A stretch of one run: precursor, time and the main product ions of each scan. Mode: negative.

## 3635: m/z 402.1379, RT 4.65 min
299.9695   13; 219.0757   13; 181.0451   100; 181.0319   13; 180.0614   13; 163.0374   26; 157.0771   26; 150.0172   13; 148.0462   26; 128.0324   13; 111.0264   13; 72.9929   13; 61.9839   13; 59.0114   13

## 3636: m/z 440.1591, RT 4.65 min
386.1544   13; 344.1558   38; 219.1111   25; 219.0840   100; 218.1159   25; 218.0993   25; 201.0723   25; 196.0688   25; 185.0506   13; 184.0771   13; 181.0470   25; 180.0765   13; 175.0809   13; 171.0769   25; 171.0659   13; 157.0771   38; 128.0436   13; 113.0686   13; 88.0409   13; 61.9872   13

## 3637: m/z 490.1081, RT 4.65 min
344.1506   100; 319.0714   100; 219.0778   100; 148.0514   50; 148.0360   50

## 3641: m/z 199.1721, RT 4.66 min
116.9274   67; 78.9601   100; 78.9526   33

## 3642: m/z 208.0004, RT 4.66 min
46.9983   100; 41.9987   25

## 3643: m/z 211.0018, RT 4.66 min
120.9653   20; 96.9673   40; 78.9601   100; 62.9646   20; 42.9999   20

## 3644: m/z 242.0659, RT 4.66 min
210.9989   6; 128.0388   100; 109.0469   6; 78.9551   6; 74.0229   6; 61.9917   67; 59.0114   12

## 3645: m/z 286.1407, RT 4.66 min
129.1063   100; 128.0356   100; 127.0533   50; 116.0690   100; 109.0396   50; 78.9576   50; 61.9883   50; 61.9839   50; 46.9944   50

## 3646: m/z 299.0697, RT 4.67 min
217.0050   75; 173.0140   100; 128.0388   50; 78.9214   25; 74.0241   50; 59.0157   100; 46.9935   25

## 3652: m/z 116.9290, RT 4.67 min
99.9229   100; 55.0205   16; 43.0192   16

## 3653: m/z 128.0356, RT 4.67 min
128.0356   100; 99.9215   100

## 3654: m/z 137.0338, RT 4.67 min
108.0178   33; 93.0450   100; 66.0396   67; 40.0183   33

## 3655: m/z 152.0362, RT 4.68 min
93.0450   100; 45.9923   100

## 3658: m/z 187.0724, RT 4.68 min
115.0163   100; 89.0206   50; 58.0279   50; 57.9722   50; 41.9996   50

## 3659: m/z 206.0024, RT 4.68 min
148.0428   13; 101.0695   13; 46.9973   100

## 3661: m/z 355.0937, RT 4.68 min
250.0856   60; 235.0701   80; 209.0582   20; 168.0360   20; 168.0196   20; 128.0324   100; 88.0383   20; 78.9576   20; 59.0136   20

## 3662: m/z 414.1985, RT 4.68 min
396.1978   12; 299.1717   100; 282.1624   12; 281.1625   75; 257.1612   12; 251.0866   12; 250.0745   12; 239.1486   18; 226.1152   18; 186.1245   18; 168.1107   12; 155.0847   12; 151.0844   34; 131.0454   60; 129.0664   24; 116.0675   12; 114.0238   41; 113.0372   24; 110.0219   6; 96.0122   18; 70.0272   18; 41.9996   12

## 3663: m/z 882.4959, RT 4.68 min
882.4890   100; 838.4636   3; 838.4391   3; 796.4208   3; 651.1476   3; 414.1771   3; 370.2028   3; 328.1838   3; 299.1912   3; 299.1669   10; 299.1523   3; 281.1743   3; 281.1578   10; 257.1657   7; 186.1225   3; 151.0826   3; 148.0360   3; 131.0421   3; 129.0679   3; 114.0163   3

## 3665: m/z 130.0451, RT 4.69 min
58.0322   40; 42.0005   100

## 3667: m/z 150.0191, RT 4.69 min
61.9917   22; 48.9938   100; 46.9944   22

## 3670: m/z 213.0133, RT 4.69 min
130.0804   100; 128.0308   100

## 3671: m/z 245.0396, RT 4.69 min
148.9778   5; 128.0340   15; 61.9894   100; 59.0125   10

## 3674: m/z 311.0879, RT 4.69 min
128.0324   33; 111.0205   100; 89.0206   67

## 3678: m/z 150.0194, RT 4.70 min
61.9917   40; 48.9958   100

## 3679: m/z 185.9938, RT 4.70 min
46.9964   100

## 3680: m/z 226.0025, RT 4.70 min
168.0197   100; 130.0901   100

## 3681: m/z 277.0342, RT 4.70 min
157.0772   50; 89.0246   100; 85.0295   50; 71.0161   100; 59.0104   50

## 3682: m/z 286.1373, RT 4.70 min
217.9273   50; 187.0363   50; 129.1080   100; 127.0471   100; 116.0706   50; 116.0600   50

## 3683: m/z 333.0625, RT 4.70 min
150.0310   33; 150.0087   33; 128.0373   100; 48.9889   67; 46.9954   33

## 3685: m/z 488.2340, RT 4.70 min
444.2293   25; 400.1853   100; 299.0480   25; 148.0378   25; 128.0357   75; 111.0250   25; 111.0162   25; 89.0246   50

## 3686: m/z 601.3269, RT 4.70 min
557.2858   33; 488.2285   33; 306.0797   100; 306.0649   67; 272.0767   33

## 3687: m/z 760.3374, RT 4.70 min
760.3380   75; 725.3445   25; 724.4063   50; 724.3534   100; 724.3193   50; 706.3297   25; 695.3487   25; 694.3708   25; 694.3450   100; 692.3248   25; 673.4735   25; 577.0859   25; 306.0576   25

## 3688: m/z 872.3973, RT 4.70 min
760.5085   33; 760.3458   100; 724.3496   33; 694.3486   67; 481.2554   33

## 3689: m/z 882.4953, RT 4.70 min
872.3797   100; 852.4904   50; 838.4398   100; 760.3303   50; 724.3458   50

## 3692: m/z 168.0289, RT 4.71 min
76.9713   100; 76.9614   50

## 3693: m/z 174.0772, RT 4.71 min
72.0023   100

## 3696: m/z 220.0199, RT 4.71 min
158.0773   40; 128.0325   100; 82.0297   20; 59.0125   40

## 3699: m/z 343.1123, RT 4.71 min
223.0180   3; 128.0341   100; 74.0242   5

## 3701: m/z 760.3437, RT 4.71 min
724.3458   100; 706.3521   67; 694.3782   33; 694.3375   100; 192.9921   33; 134.0528   100; 128.0405   67; 110.9821   33

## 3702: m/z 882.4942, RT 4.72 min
882.4897   100; 879.7369   3; 838.4398   6; 760.4814   3; 760.3303   3; 724.3496   6

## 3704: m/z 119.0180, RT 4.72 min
59.0168   100

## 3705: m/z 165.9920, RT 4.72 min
136.0514   25; 59.0201   75; 59.0136   100

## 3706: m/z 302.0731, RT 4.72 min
224.1608   20; 210.0204   20; 186.1130   20; 128.0356   20; 128.0309   40; 119.0306   20; 116.0675   20; 101.0737   20; 80.9186   40; 61.9917   100

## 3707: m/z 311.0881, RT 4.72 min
134.0592   20; 128.0340   80; 101.0215   20; 90.0324   20; 89.0233   100; 43.0211   20

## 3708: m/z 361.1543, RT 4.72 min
181.0603   10; 170.0273   10; 148.0394   10; 135.0453   10; 134.0495   20; 130.0356   10; 129.0967   10; 128.0340   100; 116.0705   20; 110.9850   10; 73.0349   10

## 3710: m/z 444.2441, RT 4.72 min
444.2499   67; 327.0344   33; 150.0155   33; 148.0514   100; 141.0194   33; 128.0340   33

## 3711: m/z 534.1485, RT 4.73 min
490.1613   67; 490.1271   33; 446.1711   33; 444.2558   33; 429.1284   33; 401.1470   33; 385.1391   33; 368.1348   33; 338.0237   33; 265.0946   33; 163.0375   33; 148.0446   100

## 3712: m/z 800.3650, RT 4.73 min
756.3907   16; 756.3676   16; 722.4106   49; 722.3842   100; 714.3474   16; 713.3262   81

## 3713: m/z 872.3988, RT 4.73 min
872.3918   100; 828.3916   10; 800.3398   3; 724.3380   3; 722.3690   3; 713.3074   3; 676.8578   3; 148.0343   3

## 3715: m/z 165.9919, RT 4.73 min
151.0222   100; 108.0149   100; 45.9951   100

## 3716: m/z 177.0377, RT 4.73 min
76.9700   100; 65.0159   100; 59.0125   100

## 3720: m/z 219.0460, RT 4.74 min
157.0754   100; 156.9803   20; 144.0507   40; 121.0287   40; 59.0157   40

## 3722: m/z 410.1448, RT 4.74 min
309.0984   50; 309.0786   25; 249.0757   25; 223.0892   25; 174.9935   25; 173.0140   50; 148.0411   50; 130.0853   100; 128.0340   75; 116.9700   25; 116.0675   25; 59.0147   50

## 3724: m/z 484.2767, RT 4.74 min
454.2776   75; 454.2417   25; 331.0999   50; 288.0416   25; 242.0780   25; 165.9859   25; 148.0463   100; 128.0309   100; 89.0259   25; 59.0125   25

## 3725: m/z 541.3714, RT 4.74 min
343.1062   14; 342.9734   14; 299.0698   14; 247.9814   14; 246.0182   28; 160.0603   14; 150.0413   14; 148.0411   100; 128.0372   41

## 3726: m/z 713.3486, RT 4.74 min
713.3562   100; 599.2830   8; 541.3564   16; 349.0503   8; 335.0465   8; 331.0820   16; 329.1086   16; 319.0840   8; 319.0665   8; 230.0347   8; 148.0446   8

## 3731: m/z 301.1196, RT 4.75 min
241.0299   33; 203.0239   67; 148.0412   67; 142.0693   67; 130.0838   100; 128.0421   67; 116.0510   33; 89.0260   67; 59.0126   100; 46.9964   67

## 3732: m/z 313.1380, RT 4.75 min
182.0714   11; 181.0755   33; 173.1029   22; 173.0862   11; 131.1002   11; 131.0777   11; 130.0854   55; 128.0357   100; 91.0204   11; 89.0247   11; 73.0302   11; 59.0169   33; 41.9978   11

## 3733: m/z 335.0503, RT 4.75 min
173.0973   3; 161.0753   3; 148.0447   100; 130.0806   3; 128.0389   6; 100.0424   15; 46.9964   78

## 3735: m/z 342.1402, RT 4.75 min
181.0755   19; 160.0587   3; 141.0162   3; 128.0373   100; 101.0201   3; 89.0260   3; 71.0185   2; 59.0115   2

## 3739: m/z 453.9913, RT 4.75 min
258.0365   4; 160.0604   40; 158.9885   3; 157.9979   3; 156.9857   13; 128.0357   100; 59.0126   11

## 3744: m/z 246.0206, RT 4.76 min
148.0412   11; 100.0382   4; 59.0104   2; 46.9954   100

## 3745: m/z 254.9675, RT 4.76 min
59.0136   100

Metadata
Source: Homo sapiens
Instrument: ABI Sciex 6600 TripleTOF
Preparation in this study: Cells washed with PBS, extracted with cold methanol/acetonitrile (1:1), dried, redissolved in acetonitrile/water; HILIC (BEH Amide) with ammonium acetate/hydroxide and acetonitrile gradient; AB Sciex 6600 TripleTOF, positive and negative modes.
Run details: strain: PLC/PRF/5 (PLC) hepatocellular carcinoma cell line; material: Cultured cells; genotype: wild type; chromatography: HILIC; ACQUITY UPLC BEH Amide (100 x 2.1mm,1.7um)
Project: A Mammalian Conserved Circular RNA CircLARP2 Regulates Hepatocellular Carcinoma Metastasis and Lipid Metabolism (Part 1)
